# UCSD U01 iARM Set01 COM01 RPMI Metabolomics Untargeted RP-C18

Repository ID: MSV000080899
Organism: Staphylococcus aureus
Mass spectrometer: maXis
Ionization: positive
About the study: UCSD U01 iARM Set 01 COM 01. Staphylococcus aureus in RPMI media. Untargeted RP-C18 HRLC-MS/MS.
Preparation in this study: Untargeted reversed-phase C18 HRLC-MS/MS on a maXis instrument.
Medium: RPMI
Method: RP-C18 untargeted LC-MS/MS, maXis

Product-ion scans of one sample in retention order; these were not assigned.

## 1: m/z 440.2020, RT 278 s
110.0773 47
129.1098 47
136.0825 43
167.0682 46
185.0785 249
186.0784 59
213.0740 317
214.0758 65
266.1373 147
280.1518 999
281.1559 191
296.1187 42
308.1490 99

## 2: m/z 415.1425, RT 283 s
140.1500 27
143.0545 33
154.1666 65
171.0511 909
171.0877 31
172.0537 81
181.0721 69
182.0674 39
199.0825 999
200.0857 178
210.0827 45
211.0935 38
228.0718 26
239.1270 50
256.1044 136
257.1019 30

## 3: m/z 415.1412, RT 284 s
143.0565 50
171.0513 977
171.0878 29
172.0544 118
181.0719 137
182.0692 52
199.0829 999
200.0863 155
210.0890 35
211.0953 21
228.0725 25
239.1257 64
256.1047 159
257.1078 29

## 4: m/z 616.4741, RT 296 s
117.0977 672
118.1026 71
175.1408 433
176.1428 76
233.1821 145
244.1388 70
269.9469 100
274.9397 70
291.2261 83
331.9597 86
351.9688 86
353.9604 75
373.9596 73
393.9816 273
413.9875 98
415.9734 113
455.9937 187
457.9826 76
476.0013 469
477.9995 470
540.0146 999
558.0259 452
599.4517 75
616.4788 82

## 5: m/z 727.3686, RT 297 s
70.0732 33
116.0772 74
183.1570 484
184.1602 47
211.1200 24
211.1511 536
212.1542 38
229.1611 69
261.0841 28
307.0913 153
326.2155 187
327.2180 64
374.1687 999
375.1723 246
376.1761 38
402.1635 377
403.1675 130
499.2180 69
500.2198 34
612.3115 23
613.3026 29

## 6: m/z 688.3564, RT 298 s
70.0729 56
116.0782 105
183.1568 578
184.1559 79
211.1517 638
212.1546 122
229.1628 118
244.1452 29
250.0657 30
268.0786 303
269.0783 35
326.2166 250
327.2180 69
335.1570 999
336.1609 172
363.1038 54
363.1523 690
364.1548 222
365.1613 31
460.2110 142
461.2091 48
573.2936 79

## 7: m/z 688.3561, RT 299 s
70.0703 42
116.0777 127
183.1234 20
183.1561 575
184.1605 53
211.1496 556
212.1547 67
229.1623 113
230.1194 22
230.1622 22
243.1402 39
250.0699 22
268.0795 326
269.0819 56
326.2143 168
327.2218 23
335.1585 999
336.1614 245
357.2264 21
363.1535 474
364.1565 128
365.1591 31
460.2033 142
461.2108 33
573.2996 41

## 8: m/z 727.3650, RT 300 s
116.0782 95
183.1556 305
184.1598 49
211.1514 500
229.1607 139
307.0962 92
326.2134 308
327.2188 39
374.1686 999
375.1712 174
376.1711 37
402.1633 542
403.1682 154
499.2135 100
514.3058 36

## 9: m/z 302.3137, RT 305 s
106.0946 66
113.0674 51
284.3011 183
302.3138 999

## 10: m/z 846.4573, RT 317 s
119.0923 380
135.0878 133
244.1344 42
281.1472 65
415.2191 301
416.2246 121
437.2004 999
438.2148 91
844.4424 46

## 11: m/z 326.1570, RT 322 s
167.0666 558
185.0774 999
185.1708 53
186.0793 69
212.0905 80
213.0724 372
244.1407 54
280.1517 473
281.1543 72

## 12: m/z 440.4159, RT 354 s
102.0968 121
123.1237 52
283.2693 650
284.2749 147
300.2966 106
340.3275 999
341.3283 254
342.3286 44
384.3525 45
440.4172 567

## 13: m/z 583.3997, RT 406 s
117.0973 61
311.3046 66
313.2029 45
368.3548 218
369.3618 64
558.0140 71
583.3978 999

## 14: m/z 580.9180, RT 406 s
117.0958 354
175.1346 612
311.2991 245
368.3527 999
369.3602 271

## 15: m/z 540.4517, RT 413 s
89.0662 403
133.0915 533
134.0959 80
177.1176 136
178.1224 41
239.1534 44
240.1606 47
281.2995 65
282.2837 999
283.1797 97
283.2879 162
299.3099 266
300.3123 43
327.2045 271
328.2122 41

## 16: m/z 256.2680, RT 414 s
88.0805 146
102.0959 38
116.1128 54
256.2679 999

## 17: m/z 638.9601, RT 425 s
117.0975 999
175.1376 489
233.1830 475
371.2469 272

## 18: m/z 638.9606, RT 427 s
117.0972 999
157.1079 177
175.1401 642
176.1408 237
233.1774 522
291.2245 256

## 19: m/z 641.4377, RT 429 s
117.0965 85
175.1368 59
371.2430 43
447.3009 43
641.4387 999

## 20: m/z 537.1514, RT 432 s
73.0537 125
91.0628 87
149.0514 78
167.0611 82
207.0338 78
223.0678 763
224.0676 151
225.0474 384
226.0500 164
267.0019 96
281.0545 115
281.2972 100
282.2835 752
283.2846 128
285.0140 834
286.0143 255
287.0096 92
299.0641 590
299.3125 129
300.0660 235
301.0663 139
355.0731 999
356.0726 467
357.0739 168
359.0357 72
371.1033 188
372.1042 111
373.0953 75

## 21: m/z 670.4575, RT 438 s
117.0957 67
157.1067 31
175.1361 48
186.1295 26
212.1085 18
229.1614 27
233.1793 44
255.1635 31
389.2645 28
447.2924 21
505.3335 30
622.0314 24
667.7944 24
668.1298 22
670.4575 999

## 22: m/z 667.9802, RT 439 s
117.0955 999
175.1367 912
186.1303 383
233.1786 501
313.2038 537
371.2464 304
505.3317 351
622.0312 312

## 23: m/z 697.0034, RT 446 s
117.0962 706
175.1382 999
233.1768 342
291.2199 296
313.2072 198
331.2097 237
355.0717 220
389.2609 300
429.2893 186

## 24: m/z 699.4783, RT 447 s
81.0391 22
99.0847 14
115.0800 18
117.0965 65
118.1005 16
157.1086 15
157.1270 14
175.1370 53
186.1276 30
215.1504 13
233.1803 32
255.1611 19
313.2016 18
389.2497 23
429.2796 26
447.2982 14
487.3282 21
505.3337 14
699.4775 999

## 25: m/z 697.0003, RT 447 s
117.0956 999
175.1380 773
176.1403 182
186.1300 154
233.1763 340
234.1862 143
291.2161 302
389.2513 233
545.3660 134
679.4575 205
680.4739 187

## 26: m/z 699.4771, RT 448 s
81.0377 14
115.0802 17
117.0942 52
157.1065 23
175.1351 44
176.1407 14
186.1279 29
233.1830 24
255.1604 15
291.2193 18
299.0550 12
312.1975 12
313.2015 33
389.2517 16
429.2778 16
480.8204 16
621.4193 15
679.4606 12
699.4780 999

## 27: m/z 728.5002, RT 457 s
99.0857 15
117.0956 115
118.1002 19
157.1060 33
175.1363 63
186.1264 34
215.1442 13
233.1787 41
291.2203 18
331.2187 13
372.2490 11
389.2568 24
429.2832 12
447.2792 12
505.3377 16
563.3815 13
661.4551 13
679.4678 15
680.4592 11
728.5000 999

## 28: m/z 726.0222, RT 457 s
87.0509 167
99.0852 135
117.0962 999
157.1080 127
175.1373 959
186.1304 346
215.1476 206
233.1730 314
291.2213 213
313.2036 194
331.2113 152
389.2554 218

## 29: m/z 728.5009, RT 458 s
115.0806 13
117.0958 90
157.1075 23
175.1367 56
176.1391 17
186.1279 34
215.1507 11
233.1780 62
244.1707 13
291.2241 19
313.2009 16
371.2379 24
390.2567 10
429.2856 12
447.2982 25
505.3340 18
563.3835 11
621.4139 14
679.4553 11
720.6743 10
728.4987 999

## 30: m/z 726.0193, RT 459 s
115.0809 211
117.0973 999
175.1364 530
186.1272 415
233.1813 267
291.2188 218
313.2025 238
331.2110 144
371.2382 183
389.2443 163
622.4211 121
679.4721 121

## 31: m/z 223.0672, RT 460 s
191.0030 387
196.9809 113
207.0359 442
209.0162 999
211.0186 125
214.9851 107

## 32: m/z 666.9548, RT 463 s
87.0506 999
117.0955 271
229.1435 285
617.4203 215
646.4309 253
646.9241 255
663.4371 190

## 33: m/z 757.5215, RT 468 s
81.0359 17
117.0955 116
118.0978 10
157.1073 17
175.1376 76
186.1281 53
215.1505 23
233.1776 36
244.1705 9
291.2203 19
313.1991 13
331.2147 11
344.1783 10
389.2519 19
390.2511 9
429.2809 22
447.3023 12
487.3200 18
563.3751 13
621.4163 15
661.4500 10
679.4618 17
755.5430 9
757.5201 999

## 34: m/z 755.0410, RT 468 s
115.0787 130
117.0963 993
118.0998 120
175.1369 999
176.1390 130
186.1297 237
215.1474 134
233.1789 463
291.2171 228
313.1959 130
344.1875 225
389.2484 183
447.2911 230
487.3232 210
505.3376 168
565.5222 122

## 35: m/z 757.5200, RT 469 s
81.0367 12
115.0812 23
117.0955 73
157.1106 19
175.1371 79
176.1363 11
186.1281 48
215.1498 14
233.1785 52
244.1681 20
255.1573 13
291.2223 13
313.2047 28
314.1993 10
331.2074 13
344.1823 24
371.2394 22
372.2513 11
389.2573 13
440.2519 11
447.2872 13
487.3253 21
505.3409 17
519.2612 12
545.3705 10
660.2320 12
737.5061 33
757.5196 999

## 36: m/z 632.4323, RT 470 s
91.0636 44
157.1247 127
206.1468 47
223.0691 239
224.0678 92
225.0517 121
226.0471 40
227.0509 57
285.0154 100
286.0114 103
287.0114 65
299.0651 237
300.0606 85
301.0647 56
355.0704 281
356.0744 259
357.0696 232
358.0676 71
359.0302 78
359.0656 47
360.0304 55
361.0251 59
371.1066 50
372.1048 40
373.1007 73
431.0860 36
632.4303 999

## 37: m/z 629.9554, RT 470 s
73.0537 74
91.0625 106
149.0489 51
157.1275 137
167.0592 99
223.0663 495
224.0716 106
225.0463 310
267.0042 95
281.0551 125
285.0113 291
286.0164 95
287.0082 60
297.0873 86
299.0642 536
300.0638 127
301.0600 112
303.0204 118
355.0738 999
356.0739 328
357.0693 216
358.0726 55
359.0281 238
360.0295 69
361.0329 75
371.1057 195
373.0929 90
429.0924 134

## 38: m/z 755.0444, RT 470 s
87.0516 138
99.0864 193
115.0821 351
117.0961 999
157.1100 211
157.1259 248
175.1366 660
186.1266 273
233.1807 459
255.1597 150
273.1909 128
291.2142 133
313.1978 146
331.2132 299
349.2628 180
389.2599 213
447.2935 158
505.3360 145
679.4636 216

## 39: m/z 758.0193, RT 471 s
117.0965 97
175.1367 49
186.1276 35
195.0070 23
233.1776 30
255.1598 24
313.2071 34
371.2500 36
387.2430 18
389.2550 18
429.2787 36
447.2960 29
487.3258 17
505.3271 18
563.3789 17
621.4216 24
679.4541 19
737.5071 23
756.5106 259
758.0199 999

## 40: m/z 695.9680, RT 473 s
87.0501 999
175.1405 348
200.1271 192
675.4703 250
693.4561 268
694.4624 192

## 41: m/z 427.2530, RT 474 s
164.9891 224
179.0047 329
180.0073 138
180.9835 391
183.0012 401
195.0002 523
196.9803 199
197.0147 887
198.0163 122
198.9942 754
199.9937 101
210.9943 176
213.0104 922
214.0120 194
214.9891 638
215.9878 125
217.0064 143
229.0051 711
231.0197 150
232.9996 255
247.0151 376
247.0669 194
263.0617 180
265.0768 585
266.0799 119
279.0928 116
281.0706 374
427.2540 999

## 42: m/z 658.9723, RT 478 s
87.0492 543
157.1232 999
206.1404 467
233.1733 485

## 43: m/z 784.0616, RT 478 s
81.0383 185
115.0804 185
117.0954 814
175.1374 999
186.1300 212
215.1480 144
233.1791 260
255.1521 141
291.2255 150
313.2008 232
371.2403 166
389.2565 163
429.2842 214

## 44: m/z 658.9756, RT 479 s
157.1284 999
215.1695 222
245.1199 294

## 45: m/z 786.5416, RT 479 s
81.0354 12
115.0820 17
117.0954 92
139.0774 13
140.0733 10
157.1068 15
175.1354 53
176.1400 17
186.1294 51
215.1494 19
233.1796 31
244.1701 12
255.1573 15
291.2222 19
313.1970 12
331.2139 13
371.2453 12
389.2532 24
429.2861 14
563.3735 14
679.4603 10
737.5082 10
786.5402 999

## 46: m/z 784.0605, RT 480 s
87.0498 174
99.0833 112
117.0953 999
157.1107 145
175.1359 554
186.1263 225
215.1501 117
233.1744 327
234.1823 143
291.2233 191
313.2011 115
389.2563 178
447.2926 218
563.3354 120
621.4092 111
679.4678 121

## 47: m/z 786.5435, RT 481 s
87.0495 12
99.0871 14
117.0956 106
118.0996 15
157.1071 14
175.1380 69
186.1277 28
215.1504 18
233.1780 47
234.1847 14
255.1575 12
291.2179 19
313.1992 15
314.2049 14
331.2166 13
389.2539 18
447.2870 16
487.3244 12
505.3381 14
621.4141 12
737.5079 29
783.5342 11
786.5403 999

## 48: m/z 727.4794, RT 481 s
87.0502 159
707.4606 32
727.4750 999

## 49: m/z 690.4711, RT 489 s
99.0867 53
157.1277 51
206.1418 36
686.8146 70
687.1430 193
687.4863 112
687.8179 32
688.1425 39
690.4729 999

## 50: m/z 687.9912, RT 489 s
157.1261 999
175.1335 363
429.2807 366

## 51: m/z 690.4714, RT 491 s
157.1279 93
686.8036 134
687.1467 131
687.4756 149
687.8087 126
688.1383 56
690.4733 999
